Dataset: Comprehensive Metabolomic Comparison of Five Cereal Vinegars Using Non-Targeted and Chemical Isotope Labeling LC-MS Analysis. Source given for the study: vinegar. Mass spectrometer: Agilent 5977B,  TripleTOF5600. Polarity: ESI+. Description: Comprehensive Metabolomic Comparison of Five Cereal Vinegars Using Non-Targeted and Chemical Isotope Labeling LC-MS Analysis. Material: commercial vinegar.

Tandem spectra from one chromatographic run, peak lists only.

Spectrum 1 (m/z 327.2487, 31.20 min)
77.0398|14 / 80.9719|32 / 98.9842|100 / 127.0525|4 / 151.0482|8 / 151.0603|16 / 152.0597|34 / 168.0562|19 / 174.9872|4 / 215.0253|57 / 226.0697|5 / 227.0820|20 / 228.0965|5 / 229.0972|5 / 251.0522|15 / 327.2513|74

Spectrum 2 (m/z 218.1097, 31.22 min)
70.0706|6 / 83.0496|6 / 84.0825|25 / 110.0946|4 / 122.1005|4 / 128.1062|14 / 156.1020|18 / 182.1123|5 / 200.1288|100

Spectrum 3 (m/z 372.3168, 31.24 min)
73.0478|26 / 74.0501|11 / 148.0582|6 / 178.9692|6 / 222.9370|12 / 223.9306|5 / 248.9848|24 / 249.9892|36 / 250.9716|37 / 251.9699|58 / 265.0097|5 / 265.0240|10 / 266.9971|71 / 268.0018|100 / 268.9783|10 / 269.9850|8 / 281.0546|8 / 282.0443|50 / 286.0087|8 / 286.0218|8 / 356.0666|53 / 356.0826|19

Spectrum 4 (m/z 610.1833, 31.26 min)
73.0502|12 / 147.0647|5 / 221.0842|18 / 265.0256|5 / 266.9931|35 / 281.0528|36 / 326.9686|16 / 326.9883|4 / 341.0145|5 / 355.0699|100 / 400.9866|37 / 415.0370|12 / 577.1373|2 / 610.1815|24

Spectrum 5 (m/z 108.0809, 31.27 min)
50.0247|33 / 51.0248|4 / 53.0439|17 / 65.0399|63 / 66.0480|9 / 67.0577|9 / 79.0546|26 / 80.0528|10 / 91.0579|22 / 92.0533|66 / 93.0565|100 / 108.0783|99

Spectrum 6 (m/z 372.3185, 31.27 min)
73.0501|42 / 74.0500|20 / 129.0600|5 / 133.0134|9 / 135.9926|6 / 149.0477|7 / 179.9660|9 / 248.9788|11 / 249.9807|20 / 249.9950|18 / 250.9678|26 / 251.9722|70 / 252.9609|6 / 266.0307|13 / 266.9973|51 / 267.9963|100 / 268.0088|21 / 282.0451|16 / 282.0663|7 / 356.0592|43 / 356.0755|38 / 356.0911|8

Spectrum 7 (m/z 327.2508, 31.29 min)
77.0374|4 / 80.9713|3 / 98.9851|14 / 151.0523|2 / 152.0618|5 / 153.0649|2 / 153.0747|2 / 168.0560|6 / 215.0185|3 / 215.0385|3 / 215.0820|2 / 228.0937|4 / 250.9992|1 / 251.0502|4 / 327.2475|100

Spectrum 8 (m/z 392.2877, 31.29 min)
51.9421|3 / 71.0878|7 / 121.0274|7 / 149.0235|100 / 150.0282|57 / 168.0388|13 / 252.9706|9

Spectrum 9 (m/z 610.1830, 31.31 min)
73.0558|4 / 147.0673|16 / 207.0305|10 / 221.0874|28 / 250.9704|3 / 266.9993|46 / 268.9828|6 / 281.0509|53 / 326.9679|12 / 355.0676|100 / 355.0889|14 / 400.9895|20 / 415.0309|9 / 577.1076|2

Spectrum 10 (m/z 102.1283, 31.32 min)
58.0662|100 / 72.0799|7 / 74.0954|18

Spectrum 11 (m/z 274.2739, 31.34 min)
70.0680|4 / 88.0759|8 / 106.0839|2 / 106.0916|3 / 114.9059|1 / 129.0718|3 / 171.0346|7 / 173.0503|2 / 201.0471|60 / 230.2529|5 / 256.2661|12 / 274.2727|100

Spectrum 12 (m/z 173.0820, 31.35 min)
55.9387|29 / 56.9478|58 / 59.9336|15 / 62.9845|23 / 70.0577|48 / 71.0626|48 / 72.9448|33 / 76.0213|100 / 90.9024|27 / 90.9098|36 / 100.9604|19 / 103.0328|58

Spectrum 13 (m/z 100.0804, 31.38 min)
51.0290|23 / 53.0401|6 / 55.0571|42 / 55.9361|8 / 57.9363|100 / 59.9347|17 / 77.0368|9 / 81.0661|16 / 100.0775|4

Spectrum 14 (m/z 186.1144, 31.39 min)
55.0561|5 / 55.9368|14 / 56.9438|35 / 56.9710|14 / 57.0738|24 / 57.9402|5 / 71.0873|10 / 84.9605|100 / 114.0498|27 / 171.1015|24

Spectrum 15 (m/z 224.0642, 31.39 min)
75.0269|7 / 84.9372|2 / 96.9351|10 / 118.9960|10 / 133.0154|3 / 149.9643|3 / 161.9528|8 / 162.9688|6 / 163.9715|3 / 164.9823|5 / 165.9826|5 / 176.9706|3 / 176.9847|5 / 191.0023|25 / 192.0007|64 / 208.0320|100

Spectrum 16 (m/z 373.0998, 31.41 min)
73.0485|29 / 75.0458|13 / 133.0120|6 / 149.0453|9 / 180.9550|26 / 224.9318|5 / 250.9738|36 / 250.9923|15 / 251.0172|15 / 251.9700|15 / 252.9440|23 / 252.9620|100 / 267.0056|81 / 267.9872|12 / 268.0004|8 / 268.9945|99 / 270.9746|8 / 283.0446|22 / 283.0576|12 / 355.0646|27 / 357.0678|37 / 357.0865|5

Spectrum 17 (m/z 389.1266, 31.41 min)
73.0493|15 / 74.0490|26 / 207.0402|11 / 249.9841|12 / 251.9561|4 / 251.9691|6 / 265.0117|17 / 266.0305|17 / 268.0020|100 / 282.0341|21 / 356.0651|17 / 356.0839|48 / 372.0974|30

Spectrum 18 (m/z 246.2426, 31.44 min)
70.0707|8 / 77.0379|8 / 88.0722|27 / 124.0747|11 / 130.8916|54 / 201.0441|67 / 228.1156|100

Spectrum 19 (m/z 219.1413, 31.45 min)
77.0454|5 / 91.0531|15 / 105.0718|27 / 130.0783|18 / 131.0887|12 / 135.0798|30 / 159.1106|26 / 201.1281|55 / 203.1440|100

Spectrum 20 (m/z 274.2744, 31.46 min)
57.0732|3 / 70.0662|3 / 77.0392|3 / 79.0545|2 / 88.0781|2 / 102.0908|2 / 128.0621|1 / 158.8921|5 / 173.0478|6 / 201.0441|61 / 256.2639|22 / 274.2722|100

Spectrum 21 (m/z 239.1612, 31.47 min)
55.9371|3 / 56.9676|36 / 70.0648|11 / 77.0411|15 / 91.0565|16 / 102.1265|4 / 142.9445|15 / 156.8888|100 / 195.0899|23

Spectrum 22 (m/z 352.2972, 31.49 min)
59.0518|13 / 71.0903|64 / 82.9912|16 / 107.0601|30 / 149.0306|14 / 166.0698|8 / 175.1457|23 / 183.0779|24 / 279.0875|29 / 282.1447|61 / 282.1602|100 / 293.1141|20

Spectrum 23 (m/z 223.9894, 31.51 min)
67.9365|4 / 73.0473|5 / 74.0488|6 / 75.0252|4 / 83.9343|3 / 96.9392|5 / 120.0027|7 / 133.0148|5 / 134.0153|9 / 137.9620|10 / 141.9333|3 / 161.9505|5 / 163.9635|6 / 165.9812|8 / 182.9626|5 / 190.9957|7 / 191.0103|5 / 192.0017|78 / 207.0349|15 / 208.0318|100 / 209.9933|3 / 210.0122|8

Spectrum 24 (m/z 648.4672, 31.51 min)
55.0540|3 / 147.1043|100 / 271.1607|63 / 327.1851|25 / 631.4201|23 / 631.4655|69 / 648.4698|46

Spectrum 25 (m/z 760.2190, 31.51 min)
147.0710|13 / 266.9926|33 / 281.0445|92 / 281.0587|59 / 282.0426|34 / 282.0526|68 / 341.0327|100 / 355.0708|26 / 417.0251|28 / 431.0804|98

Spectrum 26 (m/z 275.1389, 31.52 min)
57.0741|22 / 68.9951|4 / 77.0398|16 / 88.0788|13 / 89.0765|11 / 133.9283|21 / 174.0576|12 / 201.0500|13 / 202.0513|100 / 257.2693|59

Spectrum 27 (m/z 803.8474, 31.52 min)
69.0349|7 / 367.1339|51 / 795.3163|99 / 803.8442|100

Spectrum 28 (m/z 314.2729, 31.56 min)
73.0462|16 / 149.1402|12 / 248.9810|15 / 265.0262|24 / 281.0466|100 / 281.0632|65

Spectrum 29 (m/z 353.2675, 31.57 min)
81.0762|2 / 353.2653|100

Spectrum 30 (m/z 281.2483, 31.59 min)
69.0719|5 / 73.0524|20 / 80.0268|2 / 81.0756|8 / 84.9612|3 / 122.0344|22 / 149.0205|98 / 150.0247|92 / 151.0270|100 / 178.9982|15 / 191.0014|8 / 203.0631|12 / 207.0432|8 / 248.9831|4 / 265.0053|18 / 265.0280|60

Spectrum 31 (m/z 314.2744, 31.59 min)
72.9370|4 / 73.0457|6 / 92.0577|14 / 132.0835|6 / 190.9945|67 / 248.9987|8 / 265.0166|55 / 281.0417|100 / 281.0650|38

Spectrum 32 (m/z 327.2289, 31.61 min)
51.0306|8 / 57.0754|3 / 77.0416|12 / 80.9736|20 / 98.9851|100 / 137.0264|6 / 139.0509|3 / 151.0507|10 / 152.0601|53 / 153.0731|34 / 168.0575|13 / 174.9955|8 / 215.0236|38 / 228.0925|7 / 229.0922|11 / 229.1077|5 / 233.0268|4 / 233.0368|7 / 251.0467|27 / 327.2325|35

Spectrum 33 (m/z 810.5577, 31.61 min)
89.0630|1 / 133.0860|7 / 247.2062|8 / 291.2147|2 / 291.2304|5 / 793.4936|11 / 793.5157|12 / 793.5492|19 / 810.5491|100

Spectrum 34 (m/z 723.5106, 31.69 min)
133.0768|2 / 147.0852|4 / 309.1898|2 / 336.2619|3 / 706.4794|25 / 706.5071|7 / 723.5132|100

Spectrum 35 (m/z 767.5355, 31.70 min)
133.0834|6 / 248.2118|9 / 292.2384|10 / 750.4846|56 / 750.5159|37 / 767.5448|100

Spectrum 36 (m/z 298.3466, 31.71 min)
55.0546|1 / 73.0492|2 / 74.0556|1 / 74.0966|3 / 85.1025|2 / 165.9774|2 / 174.8607|5 / 179.0052|2 / 179.9960|4 / 184.8872|1 / 191.9961|6 / 192.0070|1 / 193.9848|1 / 205.9971|1 / 206.0192|5 / 208.0411|3 / 249.9843|22 / 266.0201|17 / 282.0502|28 / 298.3448|100

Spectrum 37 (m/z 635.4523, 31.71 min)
57.0717|4 / 71.0881|27 / 89.0592|7 / 133.0808|19 / 177.1098|6 / 247.2054|19 / 248.2071|11 / 292.2383|8 / 492.2778|11 / 618.4224|69 / 618.4658|42 / 635.4550|100

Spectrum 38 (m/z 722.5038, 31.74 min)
71.0873|1 / 87.0454|1 / 89.0636|2 / 121.0710|1 / 131.0674|1 / 133.0826|8 / 177.1040|3 / 221.1526|2 / 235.1367|2 / 247.2026|6 / 247.2133|3 / 265.1557|1 / 291.2288|10 / 291.2523|1 / 317.2525|2 / 705.4628|15 / 705.4883|33 / 722.4999|100

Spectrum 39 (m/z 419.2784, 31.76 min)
57.0732|9 / 71.0876|12 / 85.1017|9 / 85.1085|2 / 149.0223|100 / 288.9746|2 / 419.2785|19

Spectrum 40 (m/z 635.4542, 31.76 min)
89.0564|2 / 133.0861|4 / 134.0862|3 / 134.0930|1 / 177.1022|2 / 177.1147|2 / 209.1179|2 / 210.1171|2 / 211.1350|2 / 233.0961|1 / 247.2141|3 / 248.2059|7 / 248.2203|4 / 292.2368|7 / 492.2790|11 / 492.3135|2 / 618.3787|5 / 618.4100|21 / 618.4420|30 / 635.4545|100

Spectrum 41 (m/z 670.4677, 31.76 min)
88.0769|6 / 240.2662|10 / 256.2598|41 / 256.2705|33 / 402.3094|7 / 402.3271|38 / 536.3743|100 / 536.3897|100 / 536.4195|16

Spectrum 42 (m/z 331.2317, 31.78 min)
57.0737|12 / 80.9742|26 / 84.0900|7 / 95.0904|7 / 98.9844|100 / 139.0510|4 / 155.0502|9 / 156.8845|5 / 167.0544|12 / 167.1557|7 / 176.9909|17 / 195.0441|15 / 224.9327|5 / 241.0467|9 / 267.0192|15 / 267.0376|6 / 285.0477|6 / 295.0168|6 / 295.0362|6 / 313.0284|36 / 313.0515|6 / 313.2815|10

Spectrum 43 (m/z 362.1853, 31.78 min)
77.0386|3 / 173.0770|7 / 347.1620|97 / 347.1891|3 / 362.1841|100

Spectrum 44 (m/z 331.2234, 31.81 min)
80.9785|16 / 81.0757|8 / 98.9832|100 / 295.0144|31 / 313.0585|48

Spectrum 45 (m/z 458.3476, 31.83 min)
121.0726|19 / 133.0830|4 / 165.0894|27 / 315.1833|100 / 441.3011|44 / 441.3213|78

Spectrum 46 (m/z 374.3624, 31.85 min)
57.0757|6 / 73.0496|29 / 74.0558|25 / 252.9636|57 / 253.9636|63 / 267.0067|20 / 267.9991|100 / 268.9883|69 / 268.9997|38 / 269.9863|33 / 270.0001|70 / 270.0164|27 / 284.0537|27 / 326.3203|23 / 326.3349|33 / 358.0644|94 / 358.0808|15

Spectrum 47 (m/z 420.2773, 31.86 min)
71.0874|5 / 149.0201|33 / 185.0945|12 / 420.2722|100

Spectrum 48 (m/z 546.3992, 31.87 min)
71.0838|10 / 89.0619|27 / 121.0692|8 / 127.1481|3 / 133.0627|6 / 133.0784|13 / 147.0776|3 / 165.0929|53 / 209.1186|14 / 247.2069|69 / 291.2287|23 / 335.2642|27 / 359.1965|23 / 403.2272|24 / 529.3610|42 / 529.3837|100 / 529.4049|17

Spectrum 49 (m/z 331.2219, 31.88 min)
80.9728|53 / 98.9865|100 / 169.1009|28 / 176.9848|29 / 210.0353|21

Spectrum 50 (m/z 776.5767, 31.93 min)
89.0603|3 / 133.0844|7 / 591.3170|2 / 591.3536|30 / 776.5852|100

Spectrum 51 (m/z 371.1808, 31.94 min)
73.0480|35 / 111.0458|3 / 129.0535|7 / 133.0148|4 / 147.0670|5 / 149.0441|2 / 178.9576|3 / 178.9677|2 / 190.9999|4 / 192.9832|5 / 205.0193|5 / 207.0017|3 / 207.0332|4 / 222.9408|9 / 248.9888|16 / 250.9685|55 / 265.0187|12 / 267.0001|100 / 268.9791|3 / 281.0507|23 / 339.0325|3 / 355.0705|38

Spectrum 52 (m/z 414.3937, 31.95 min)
57.0699|17 / 71.0857|5 / 77.0404|6 / 88.0748|6 / 93.0673|8 / 121.0578|7 / 121.0665|19 / 133.0861|14 / 165.0891|28 / 185.1502|6 / 185.1572|33 / 247.1929|7 / 256.2464|7 / 256.2617|52 / 271.1538|100

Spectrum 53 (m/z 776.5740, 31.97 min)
87.0475|3 / 133.0858|2 / 221.1358|1 / 309.1850|1 / 591.3351|11 / 591.3704|17 / 776.5667|100

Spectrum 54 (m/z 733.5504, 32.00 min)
89.0619|27 / 109.1039|5 / 133.0877|37 / 134.0893|15 / 177.1122|13 / 177.1302|13 / 178.1186|3 / 221.1364|16 / 221.1483|11 / 265.1692|12 / 309.1726|4 / 547.3198|64 / 548.3230|81 / 548.3607|100

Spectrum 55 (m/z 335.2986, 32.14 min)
67.0617|4 / 149.0240|100

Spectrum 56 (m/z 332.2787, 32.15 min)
57.0738|12 / 58.0680|3 / 91.0552|100 / 98.9849|12 / 240.2532|19 / 240.2717|38

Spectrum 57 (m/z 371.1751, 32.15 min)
73.0495|26 / 101.0600|5 / 111.0448|8 / 127.0028|4 / 129.0507|8 / 133.0137|7 / 147.0675|4 / 149.0448|4 / 178.9679|3 / 191.0035|4 / 192.9797|4 / 205.0208|4 / 207.0239|4 / 222.9399|9 / 248.9892|27 / 250.9684|44 / 265.0200|17 / 266.9976|100 / 268.9700|4 / 281.0477|27 / 339.0403|3 / 355.0718|38

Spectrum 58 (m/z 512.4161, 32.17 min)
89.0616|24 / 133.0861|36 / 177.1140|19 / 221.1357|5 / 283.1785|10 / 327.1979|100 / 512.4092|49

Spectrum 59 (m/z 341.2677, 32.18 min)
65.0437|22 / 77.0402|31 / 91.0554|34 / 97.0992|15 / 151.0542|65 / 152.0607|100 / 165.0667|49 / 167.0872|10 / 168.0623|20 / 181.0681|21 / 182.0759|54 / 215.0273|34 / 228.0909|48 / 229.0449|46 / 265.0738|13

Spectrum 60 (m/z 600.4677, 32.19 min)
89.0582|8 / 89.0656|7 / 133.0865|26 / 177.1117|10 / 221.1378|2 / 371.2395|3 / 415.2532|100 / 583.4463|7 / 600.4645|90

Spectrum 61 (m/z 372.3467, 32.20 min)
73.0491|45 / 74.0459|19 / 83.0489|10 / 179.9630|13 / 206.9947|8 / 223.9326|25 / 248.9917|9 / 249.9864|24 / 250.9556|9 / 250.9707|37 / 251.9383|13 / 251.9644|55 / 266.0237|34 / 266.9937|23 / 267.0049|25 / 268.0035|100 / 281.0603|19 / 282.0443|79 / 311.2879|39 / 327.0714|20 / 356.0816|42 / 372.3500|27

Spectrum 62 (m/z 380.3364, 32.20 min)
57.0717|6 / 59.0525|6 / 71.0918|9 / 89.0607|40 / 102.1323|4 / 113.1316|4 / 133.0873|34 / 195.1228|100

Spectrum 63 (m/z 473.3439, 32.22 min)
146.0822|20 / 178.9087|34 / 319.3042|7 / 336.3359|100
